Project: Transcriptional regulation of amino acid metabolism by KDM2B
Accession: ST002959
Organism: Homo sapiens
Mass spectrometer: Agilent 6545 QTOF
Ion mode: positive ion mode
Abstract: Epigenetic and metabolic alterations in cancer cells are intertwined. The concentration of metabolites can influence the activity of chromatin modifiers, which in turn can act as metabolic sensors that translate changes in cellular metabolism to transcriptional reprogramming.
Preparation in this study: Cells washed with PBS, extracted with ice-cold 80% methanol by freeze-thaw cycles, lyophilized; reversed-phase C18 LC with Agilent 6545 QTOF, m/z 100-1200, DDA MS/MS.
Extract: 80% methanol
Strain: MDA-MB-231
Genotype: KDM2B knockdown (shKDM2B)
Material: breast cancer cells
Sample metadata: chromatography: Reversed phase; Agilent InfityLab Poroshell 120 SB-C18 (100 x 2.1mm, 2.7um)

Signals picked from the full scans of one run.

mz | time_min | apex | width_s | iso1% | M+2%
136.9894 | 0.13 | 5.5e5 | 8 | - | -
90.0553 | 0.15 | 2.3e5 | 16 | - | -
172.9768 | 0.16 | 6.7e5 | 7 | - | -
193.9868 | 0.16 | 5.4e5 | 53 | - | -
148.9762 | 0.16 | 2.7e5 | 48 | - | -
179.9710 | 0.24 | 2.5e5 | 50 | - | -
136.9529 | 0.26 | 4.9e5 | 46 | - | -
136.0213 | 0.33 | 2.9e5 | 6 | - | -
136.0616 | 0.42 | 3.1e5 | 39 | - | -
90.0917 | 0.42 | 2.6e5 | 10 | - | -
173.0283 | 0.75 | 6.7e5 | 43 | - | -
90.0917 | 0.85 | 2.1e5 | 25 | - | -
360.1685 | 0.95 | 2.0e5 | 6 | 36 | -
245.0814 | 0.96 | 3.6e5 | 3 | - | -
246.0892 | 0.96 | 2.8e5 | 4 | - | -
125.0389 | 0.96 | 2.6e5 | 3 | - | -
111.0233 | 0.96 | 1.9e5 | 3 | - | -
302.1392 | 0.96 | 1.9e5 | 4 | - | -
350.1025 | 0.96 | 1.8e5 | 4 | 24 | -
291.6398 | 0.97 | 1.5e6 | 8 | 31 | -
174.1361 | 0.97 | 1.4e6 | 9 | - | -
205.4375 | 0.97 | 2.9e5 | 4 | - | -
200.7655 | 0.98 | 9.8e5 | 6 | 23 | -
343.1438 | 0.98 | 9.3e5 | 4 | 30 | -
183.1411 | 0.98 | 6.9e5 | 9 | - | -
131.9611 | 0.98 | 1.9e5 | 48 | - | -
214.1394 | 0.99 | 1.4e6 | 4 | - | -
271.1974 | 0.99 | 7.0e5 | 5 | 18 | 14
230.1169 | 0.99 | 4.6e5 | 5 | - | -
287.1747 | 0.99 | 3.9e5 | 4 | - | -
85.5907 | 0.99 | 2.9e5 | 8 | - | -
401.1551 | 0.99 | 1.5e5 | 3 | - | -
102.6170 | 1.00 | 9.4e5 | 8 | - | -
114.9877 | 1.00 | 8.8e5 | 5 | - | -
325.6269 | 1.00 | 7.9e5 | 5 | 30 | -
328.1197 | 1.00 | 5.3e5 | 4 | 27 | 30
176.9704 | 1.00 | 4.6e5 | 5 | - | -
344.0969 | 1.00 | 4.3e5 | 4 | 18 | -
94.1038 | 1.00 | 3.9e5 | 9 | - | -
254.0838 | 1.00 | 2.3e5 | 3 | - | -
136.6017 | 1.00 | 2.2e5 | 7 | - | -
303.1096 | 1.00 | 2.1e5 | 3 | - | -
293.8976 | 1.00 | 1.8e5 | 5 | - | -
125.9861 | 1.01 | 1.2e6 | 5 | - | -
262.9919 | 1.01 | 8.0e5 | 4 | - | -
174.9752 | 1.01 | 7.8e5 | 4 | - | -
161.0292 | 1.01 | 7.0e5 | 5 | - | -
286.9579 | 1.01 | 5.8e5 | 3 | 31 | 34
330.9302 | 1.01 | 5.8e5 | 4 | - | -
160.0450 | 1.01 | 5.2e5 | 3 | - | -
442.8777 | 1.01 | 4.9e5 | 3 | - | -
344.9460 | 1.01 | 4.8e5 | 3 | 28 | -
144.9475 | 1.01 | 4.5e5 | 5 | - | -
348.9405 | 1.01 | 4.3e5 | 4 | 28 | -
346.9080 | 1.01 | 4.2e5 | 4 | - | -
362.9561 | 1.01 | 3.9e5 | 3 | 31 | -
360.9234 | 1.01 | 3.3e5 | 3 | - | -
217.9504 | 1.01 | 3.3e5 | 4 | - | -
426.8992 | 1.01 | 2.8e5 | 3 | 41 | -
328.8972 | 1.01 | 2.7e5 | 3 | - | -
254.9320 | 1.01 | 2.3e5 | 3 | - | -
300.9736 | 1.01 | 2.2e5 | 3 | - | -
400.9379 | 1.01 | 2.1e5 | 3 | - | -
216.1373 | 1.01 | 2.0e5 | 4 | - | -
458.8551 | 1.01 | 1.9e5 | 3 | - | -
208.9964 | 1.01 | 1.6e5 | 4 | - | -
376.9716 | 1.01 | 1.6e5 | 3 | - | -
339.0861 | 1.01 | 1.6e5 | 3 | - | -
172.9785 | 1.03 | 1.2e6 | 4 | - | -
143.9967 | 1.03 | 1.1e6 | 5 | - | -
88.9906 | 1.03 | 1.1e6 | 5 | - | -
110.0088 | 1.03 | 8.8e5 | 5 | - | -
132.0766 | 1.03 | 7.8e5 | 4 | - | -
158.0122 | 1.03 | 7.7e5 | 5 | - | -
140.9520 | 1.03 | 7.7e5 | 5 | - | -
214.9882 | 1.03 | 6.7e5 | 3 | 23 | -
146.0296 | 1.03 | 6.6e5 | 4 | - | -
195.0169 | 1.03 | 5.4e5 | 5 | - | -
200.9725 | 1.03 | 5.0e5 | 4 | - | -
263.9408 | 1.03 | 4.3e5 | 5 | - | -
156.0138 | 1.03 | 4.0e5 | 3 | - | -
264.9538 | 1.03 | 3.6e5 | 3 | - | -
171.9913 | 1.03 | 3.6e5 | 5 | - | -
174.6375 | 1.03 | 3.4e5 | 8 | - | -
180.0400 | 1.03 | 3.3e5 | 5 | - | -
198.9393 | 1.03 | 3.1e5 | 4 | - | -
277.9567 | 1.03 | 3.0e5 | 4 | - | -
109.0346 | 1.03 | 2.9e5 | 4 | - | -
599.1646 | 1.03 | 2.5e5 | 3 | - | -
93.0219 | 1.03 | 1.9e5 | 4 | - | -
258.9271 | 1.03 | 1.9e5 | 3 | - | -
112.0063 | 1.03 | 1.6e5 | 3 | - | -
416.9152 | 1.03 | 1.6e5 | 3 | - | -
266.9269 | 1.04 | 1.0e6 | 3 | - | -
334.9144 | 1.05 | 1.5e6 | 3 | - | -
318.9368 | 1.05 | 1.5e6 | 3 | - | -
402.9011 | 1.05 | 1.4e6 | 3 | - | -
386.9243 | 1.05 | 1.1e6 | 3 | - | -
268.9600 | 1.05 | 8.8e5 | 3 | - | -
284.9375 | 1.05 | 5.9e5 | 3 | - | -
282.9756 | 1.05 | 5.8e5 | 3 | - | -
104.1072 | 1.05 | 5.4e5 | 56 | - | -
282.1269 | 1.05 | 3.8e5 | 3 | - | -
298.9530 | 1.05 | 3.7e5 | 3 | - | -
206.9538 | 1.06 | 1.6e6 | 3 | - | -
170.9574 | 1.06 | 1.2e6 | 4 | - | -
205.9567 | 1.06 | 1.1e6 | 3 | - | -
658.8722 | 1.06 | 9.0e5 | 3 | - | -
522.8987 | 1.06 | 8.8e5 | 3 | - | -
590.8859 | 1.06 | 8.4e5 | 3 | - | -
606.8624 | 1.06 | 7.8e5 | 3 | - | -
538.8774 | 1.06 | 7.4e5 | 3 | - | -
184.9728 | 1.06 | 5.9e5 | 3 | - | -
225.2042 | 1.06 | 5.3e5 | 5 | - | -
168.1468 | 1.07 | 1.6e6 | 5 | - | -
642.8612 | 1.07 | 1.4e6 | 2 | - | -
600.2836 | 1.07 | 1.3e6 | 5 | 31 | -
631.8657 | 1.07 | 1.2e6 | 2 | - | -
191.0762 | 1.07 | 8.1e5 | 4 | - | -
327.0510 | 1.07 | 5.5e5 | 3 | - | -
542.8932 | 1.07 | 5.2e5 | 2 | - | -
697.8473 | 1.07 | 2.9e5 | 3 | - | -
718.8352 | 1.08 | 1.4e6 | 2 | - | -
650.8500 | 1.08 | 1.4e6 | 2 | - | -
622.8412 | 1.08 | 1.1e6 | 2 | - | -
554.8551 | 1.08 | 8.8e5 | 2 | - | -
115.0366 | 1.08 | 6.4e5 | 3 | - | -
259.0633 | 1.08 | 5.9e5 | 3 | - | -
690.8281 | 1.08 | 5.7e5 | 2 | - | -
236.0710 | 1.08 | 2.7e5 | 5 | - | -
193.1310 | 1.09 | 1.3e6 | 5 | - | -
263.1457 | 1.09 | 8.3e5 | 5 | - | -
441.2973 | 1.09 | 4.8e5 | 5 | - | -
293.1501 | 1.09 | 3.0e5 | 5 | - | -
84.0813 | 1.10 | 1.6e6 | 8 | - | -
186.9117 | 1.10 | 1.5e6 | 3 | - | -
246.8669 | 1.10 | 6.6e5 | 3 | - | -
166.9340 | 1.10 | 6.6e5 | 3 | - | -
182.9020 | 1.10 | 4.9e5 | 3 | - | -
144.9520 | 1.10 | 4.7e5 | 3 | - | -
111.0893 | 1.10 | 3.3e5 | 5 | - | -
302.8285 | 1.12 | 1.3e6 | 2 | - | -
482.7426 | 1.12 | 1.2e6 | 2 | - | -
234.8937 | 1.12 | 1.0e6 | 3 | - | -
124.9375 | 1.12 | 1.0e6 | 3 | - | -
366.8053 | 1.12 | 5.2e5 | 2 | - | -
448.6663 | 1.17 | 1.4e6 | 5 | - | -
506.6261 | 1.17 | 1.2e6 | 4 | - | -
564.5853 | 1.17 | 6.6e5 | 4 | - | -
664.5262 | 1.17 | 6.4e5 | 4 | - | -
806.4470 | 1.17 | 2.2e5 | 3 | - | -
627.5675 | 1.17 | 2.1e5 | 3 | - | -
680.5003 | 1.17 | 2.0e5 | 4 | - | -
251.1597 | 1.18 | 1.6e6 | 3 | - | -
616.5981 | 1.18 | 1.5e6 | 3 | - | -
89.1078 | 1.18 | 1.5e6 | 3 | - | -
154.8801 | 1.18 | 1.5e6 | 4 | - | -
524.7060 | 1.18 | 1.5e6 | 3 | - | -
560.6367 | 1.18 | 1.5e6 | 3 | - | -
348.8337 | 1.18 | 1.4e6 | 3 | - | -
408.7899 | 1.18 | 1.4e6 | 3 | - | -
234.8935 | 1.18 | 1.3e6 | 3 | - | -
406.7927 | 1.18 | 1.3e6 | 3 | - | -
464.7517 | 1.18 | 1.1e6 | 3 | - | -
354.7791 | 1.18 | 1.1e6 | 4 | - | -
298.8174 | 1.18 | 1.0e6 | 5 | - | -
156.8771 | 1.18 | 9.9e5 | 4 | - | -
614.6013 | 1.18 | 9.8e5 | 3 | - | -
582.6653 | 1.18 | 9.7e5 | 3 | - | -
618.5963 | 1.18 | 9.6e5 | 3 | - | -
308.2169 | 1.18 | 9.5e5 | 3 | - | -
522.7110 | 1.18 | 9.3e5 | 3 | - | -
526.7037 | 1.18 | 9.2e5 | 3 | - | -
554.6454 | 1.18 | 8.8e5 | 4 | - | -
412.7382 | 1.18 | 8.0e5 | 4 | - | -
684.5845 | 1.18 | 8.0e5 | 2 | - | -
674.5578 | 1.18 | 7.8e5 | 3 | - | -
676.5533 | 1.18 | 7.0e5 | 3 | - | -
474.6914 | 1.18 | 7.0e5 | 4 | - | -
302.8282 | 1.18 | 6.8e5 | 3 | - | -
532.6495 | 1.18 | 6.8e5 | 3 | - | -
732.5127 | 1.18 | 6.5e5 | 3 | - | -
114.8927 | 1.18 | 6.4e5 | 3 | - | -
106.9508 | 1.18 | 6.3e5 | 2 | - | -
470.6970 | 1.18 | 6.2e5 | 4 | - | -
734.5100 | 1.18 | 6.1e5 | 3 | - | -
672.5607 | 1.18 | 5.9e5 | 3 | - | -
640.6261 | 1.18 | 5.2e5 | 3 | - | -
730.5177 | 1.18 | 5.0e5 | 3 | - | -
288.7678 | 1.18 | 4.7e5 | 3 | - | -
304.8257 | 1.18 | 4.3e5 | 3 | - | -
802.4974 | 1.18 | 3.9e5 | 3 | - | -
736.5096 | 1.18 | 3.7e5 | 3 | - | -
706.5264 | 1.18 | 3.6e5 | 4 | - | -
808.4434 | 1.18 | 3.5e5 | 3 | - | -
218.1858 | 1.18 | 3.3e5 | 5 | - | -
100.9172 | 1.18 | 3.3e5 | 3 | - | -
858.4599 | 1.18 | 2.4e5 | 2 | - | -
550.6066 | 1.20 | 1.6e6 | 4 | - | -
446.6695 | 1.20 | 1.5e6 | 4 | - | -
266.0104 | 1.20 | 1.4e6 | 4 | - | -
328.9976 | 1.20 | 1.4e6 | 3 | - | -
608.5668 | 1.20 | 1.3e6 | 4 | - | -
572.6359 | 1.20 | 1.3e6 | 5 | - | -
472.6941 | 1.20 | 1.3e6 | 4 | - | -
193.1308 | 1.20 | 1.2e6 | 3 | - | -
512.6810 | 1.20 | 1.2e6 | 3 | - | -
366.9126 | 1.20 | 1.2e6 | 3 | - | -
574.6339 | 1.20 | 1.2e6 | 6 | - | -
780.4457 | 1.20 | 1.2e6 | 3 | - | -
486.6568 | 1.20 | 1.1e6 | 4 | - | -
356.7760 | 1.20 | 1.1e6 | 5 | - | -
424.8709 | 1.20 | 1.0e6 | 3 | - | -
504.6282 | 1.20 | 9.7e5 | 4 | - | -
414.7350 | 1.20 | 9.4e5 | 4 | - | -
632.5952 | 1.20 | 9.1e5 | 5 | - | -
245.2330 | 1.20 | 8.8e5 | 3 | - | -
690.5540 | 1.20 | 8.7e5 | 4 | - | -
210.1574 | 1.20 | 8.6e5 | 3 | - | -
630.5947 | 1.20 | 8.2e5 | 4 | - | -
468.7446 | 1.20 | 8.2e5 | 3 | - | -
338.0494 | 1.20 | 8.0e5 | 6 | - | -
316.9859 | 1.20 | 7.8e5 | 3 | - | -
197.1004 | 1.20 | 7.8e5 | 3 | - | -
530.6525 | 1.20 | 7.5e5 | 4 | - | -
244.8700 | 1.20 | 7.3e5 | 3 | - | -
666.5239 | 1.20 | 6.6e5 | 5 | - | -
401.9122 | 1.20 | 6.5e5 | 3 | - | -
642.6237 | 1.20 | 6.1e5 | 3 | - | -
590.6077 | 1.20 | 5.7e5 | 3 | - | -
692.5509 | 1.20 | 5.4e5 | 4 | - | -
416.7317 | 1.20 | 5.4e5 | 3 | - | -
588.6100 | 1.20 | 5.4e5 | 5 | - | -
540.7888 | 1.20 | 5.0e5 | 3 | - | -
612.6043 | 1.20 | 4.9e5 | 3 | - | -
580.6694 | 1.20 | 4.9e5 | 4 | - | -
688.5560 | 1.20 | 4.9e5 | 5 | - | -
528.6558 | 1.20 | 4.6e5 | 4 | - | -
648.5675 | 1.20 | 4.3e5 | 4 | - | -
293.1499 | 1.20 | 4.1e5 | 2 | - | -
343.9540 | 1.20 | 3.7e5 | 3 | - | -
161.1281 | 1.20 | 3.6e5 | 6 | - | -
866.4194 | 1.20 | 3.5e5 | 3 | - | -
519.8275 | 1.20 | 3.4e5 | 3 | - | -
404.6845 | 1.20 | 3.3e5 | 3 | - | -
330.9947 | 1.20 | 2.6e5 | 3 | - | -
340.0471 | 1.20 | 2.6e5 | 3 | - | -
696.5859 | 1.20 | 1.9e5 | 5 | - | -
604.5711 | 1.21 | 1.4e6 | 4 | - | -
784.4360 | 1.21 | 1.4e6 | 2 | - | -
782.4407 | 1.21 | 1.4e6 | 3 | - | -
329.9222 | 1.21 | 1.3e6 | 3 | - | -
364.9151 | 1.21 | 1.2e6 | 3 | - | -
308.9536 | 1.21 | 1.2e6 | 4 | - | -
250.9953 | 1.21 | 1.1e6 | 4 | - | -
331.9192 | 1.21 | 9.8e5 | 3 | - | -
492.8451 | 1.21 | 9.6e5 | 3 | - | -
447.8374 | 1.21 | 8.7e5 | 3 | - | -
186.9115 | 1.21 | 8.4e5 | 4 | - | -
381.9271 | 1.21 | 8.1e5 | 3 | - | -
786.4365 | 1.21 | 7.7e5 | 3 | - | -
445.8400 | 1.21 | 7.4e5 | 3 | - | -
387.8812 | 1.21 | 7.4e5 | 3 | - | -
436.8839 | 1.21 | 7.3e5 | 4 | - | -
842.4428 | 1.21 | 7.1e5 | 2 | - | -
124.0368 | 1.21 | 6.8e5 | 3 | - | -
422.8740 | 1.21 | 6.6e5 | 3 | - | -
389.8787 | 1.21 | 6.4e5 | 3 | - | -
844.4401 | 1.21 | 6.3e5 | 2 | - | -
426.9158 | 1.21 | 6.2e5 | 3 | - | -
552.8001 | 1.21 | 6.2e5 | 3 | - | -
434.8861 | 1.21 | 6.2e5 | 3 | - | -
798.4158 | 1.21 | 5.7e5 | 4 | - | -
800.4117 | 1.21 | 5.5e5 | 3 | - | -
778.4467 | 1.21 | 5.3e5 | 3 | - | -
337.9043 | 1.21 | 5.3e5 | 3 | - | -
846.4364 | 1.21 | 5.1e5 | 3 | - | -
505.7951 | 1.21 | 4.4e5 | 3 | - | -
339.9008 | 1.21 | 4.4e5 | 3 | - | -
840.4467 | 1.21 | 4.3e5 | 4 | - | -
307.6523 | 1.21 | 3.9e5 | 5 | - | -
497.8433 | 1.21 | 3.9e5 | 3 | - | -
394.8991 | 1.21 | 3.7e5 | 3 | - | -
392.9011 | 1.21 | 3.4e5 | 3 | - | -
462.9066 | 1.21 | 2.8e5 | 5 | - | -
520.8655 | 1.21 | 2.1e5 | 3 | - | -
151.0475 | 1.22 | 1.5e6 | 5 | - | -
106.0499 | 1.22 | 1.3e6 | 4 | - | -
251.9793 | 1.22 | 1.1e6 | 5 | - | -
368.9565 | 1.22 | 1.1e6 | 4 | - | -
399.1441 | 1.22 | 1.0e6 | 3 | - | -
124.9374 | 1.22 | 6.9e5 | 7 | - | -
246.1802 | 1.22 | 6.7e5 | 3 | - | -
347.9950 | 1.22 | 6.0e5 | 3 | - | -
402.8021 | 1.22 | 5.6e5 | 3 | - | -
498.8830 | 1.22 | 5.6e5 | 5 | - | -
556.8412 | 1.22 | 5.4e5 | 6 | - | -
155.0422 | 1.22 | 4.9e5 | 4 | - | -
451.8786 | 1.22 | 4.7e5 | 3 | - | -
350.2278 | 1.22 | 4.6e5 | 4 | - | -
509.8369 | 1.22 | 4.3e5 | 3 | - | -
441.9298 | 1.22 | 4.3e5 | 3 | - | -
370.9541 | 1.22 | 4.1e5 | 3 | - | -
393.9201 | 1.22 | 4.1e5 | 5 | - | -
276.9844 | 1.22 | 4.0e5 | 6 | - | -
460.9104 | 1.22 | 3.7e5 | 3 | - | -
428.9125 | 1.22 | 3.7e5 | 3 | - | -
223.9844 | 1.22 | 3.5e5 | 4 | - | -
399.9052 | 1.22 | 3.4e5 | 5 | - | -
281.9428 | 1.22 | 3.1e5 | 3 | - | -
334.9425 | 1.22 | 2.8e5 | 7 | - | -
438.9282 | 1.23 | 1.6e6 | 6 | - | -
284.8878 | 1.23 | 1.5e6 | 7 | - | -
391.9223 | 1.23 | 1.4e6 | 5 | - | -
140.0372 | 1.23 | 1.3e6 | 6 | - | -
283.9877 | 1.23 | 1.3e6 | 5 | - | -
207.9977 | 1.23 | 9.9e5 | 5 | - | -
296.0646 | 1.23 | 9.1e5 | 5 | - | -
430.9578 | 1.23 | 8.8e5 | 3 | - | -
440.9252 | 1.23 | 8.7e5 | 5 | - | -
349.1211 | 1.23 | 7.8e5 | 3 | - | -
511.8820 | 1.23 | 6.7e5 | 5 | - | -
343.1437 | 1.23 | 5.6e5 | 3 | - | -
341.9459 | 1.23 | 5.4e5 | 3 | - | -
383.9713 | 1.23 | 5.4e5 | 4 | - | -
330.8935 | 1.23 | 4.9e5 | 8 | - | -
371.1031 | 1.23 | 4.7e5 | 3 | - | -
252.1070 | 1.23 | 4.6e5 | 3 | - | -
558.8866 | 1.23 | 4.6e5 | 5 | - | -
322.1095 | 1.23 | 4.4e5 | 3 | - | -
500.7795 | 1.23 | 4.4e5 | 5 | - | -
488.9149 | 1.23 | 4.3e5 | 3 | - | -
358.8205 | 1.23 | 3.9e5 | 5 | - | -
238.0443 | 1.23 | 3.6e5 | 6 | - | -
560.8840 | 1.23 | 3.5e5 | 5 | - | -
631.8390 | 1.23 | 3.2e5 | 4 | - | -
441.0729 | 1.23 | 2.8e5 | 4 | - | -
336.9400 | 1.23 | 2.6e5 | 6 | - | -
571.8370 | 1.23 | 2.4e5 | 5 | - | -
396.9430 | 1.23 | 2.4e5 | 5 | - | -
390.9980 | 1.23 | 2.2e5 | 4 | - | -
503.9289 | 1.23 | 1.8e5 | 6 | - | -
372.0868 | 1.24 | 1.4e6 | 5 | 15 | -
86.0604 | 1.24 | 1.2e6 | 4 | - | -
382.9663 | 1.24 | 1.2e6 | 5 | - | -
87.0444 | 1.24 | 1.2e6 | 5 | - | -
408.9746 | 1.24 | 9.6e5 | 4 | - | -
445.9720 | 1.24 | 6.1e5 | 3 | - | -
327.9561 | 1.24 | 5.9e5 | 5 | - | -
386.9926 | 1.24 | 5.0e5 | 3 | - | -
216.0625 | 1.24 | 3.8e5 | 3 | - | -
400.0495 | 1.24 | 3.6e5 | 5 | - | -
94.0653 | 1.24 | 3.5e5 | 3 | - | -
514.0279 | 1.24 | 3.4e5 | 3 | - | -
361.0582 | 1.24 | 3.4e5 | 3 | - | -
378.0681 | 1.24 | 3.3e5 | 4 | - | -
543.9495 | 1.24 | 3.3e5 | 3 | - | -
469.8970 | 1.24 | 3.3e5 | 4 | - | -
693.8392 | 1.24 | 3.2e5 | 3 | - | -
351.1409 | 1.24 | 3.2e5 | 4 | - | -
618.8437 | 1.24 | 3.0e5 | 3 | - | -
499.0321 | 1.24 | 2.9e5 | 4 | - | -
300.8622 | 1.24 | 2.8e5 | 5 | - | -
353.0920 | 1.24 | 2.8e5 | 5 | - | -
565.9299 | 1.24 | 2.7e5 | 3 | - | -
561.0332 | 1.24 | 2.5e5 | 3 | - | -
429.4382 | 1.24 | 2.4e5 | 6 | - | -
715.8215 | 1.24 | 1.9e5 | 3 | - | -
653.8212 | 1.24 | 1.7e5 | 3 | - | -
331.1106 | 1.25 | 1.4e6 | 6 | - | -
453.9233 | 1.25 | 1.4e6 | 5 | - | -
350.1045 | 1.25 | 1.2e6 | 3 | - | -
480.8422 | 1.25 | 1.2e6 | 4 | - | -
387.9766 | 1.25 | 1.2e6 | 3 | - | -
100.9886 | 1.25 | 1.2e6 | 3 | - | -
502.8242 | 1.25 | 1.1e6 | 5 | - | -
551.8996 | 1.25 | 1.1e6 | 3 | - | -
112.9998 | 1.25 | 9.5e5 | 5 | - | -
573.8822 | 1.25 | 9.5e5 | 4 | - | -
404.8468 | 1.25 | 9.5e5 | 5 | - | -
500.9287 | 1.25 | 9.1e5 | 5 | - | -
97.0287 | 1.25 | 8.5e5 | 5 | - | -
600.8001 | 1.25 | 8.4e5 | 3 | - | -
529.9175 | 1.25 | 8.2e5 | 3 | - | -
186.0156 | 1.25 | 7.6e5 | 3 | - | -
540.9453 | 1.25 | 7.3e5 | 3 | - | -
458.8597 | 1.25 | 7.1e5 | 3 | - | -
336.8385 | 1.25 | 6.4e5 | 7 | - | -
279.0466 | 1.25 | 6.3e5 | 4 | - | -
398.8379 | 1.25 | 6.3e5 | 3 | - | -
562.9285 | 1.25 | 6.2e5 | 4 | - | -
166.0529 | 1.25 | 5.9e5 | 7 | - | -
316.1108 | 1.25 | 5.5e5 | 3 | - | -
139.0861 | 1.25 | 5.5e5 | 5 | - | -
671.8577 | 1.25 | 4.6e5 | 3 | - | -
560.7817 | 1.25 | 4.5e5 | 5 | - | -
524.8059 | 1.25 | 4.2e5 | 3 | - | -
620.8854 | 1.25 | 4.1e5 | 4 | - | -
485.9544 | 1.25 | 4.0e5 | 3 | - | -
349.9379 | 1.25 | 4.0e5 | 5 | - | -
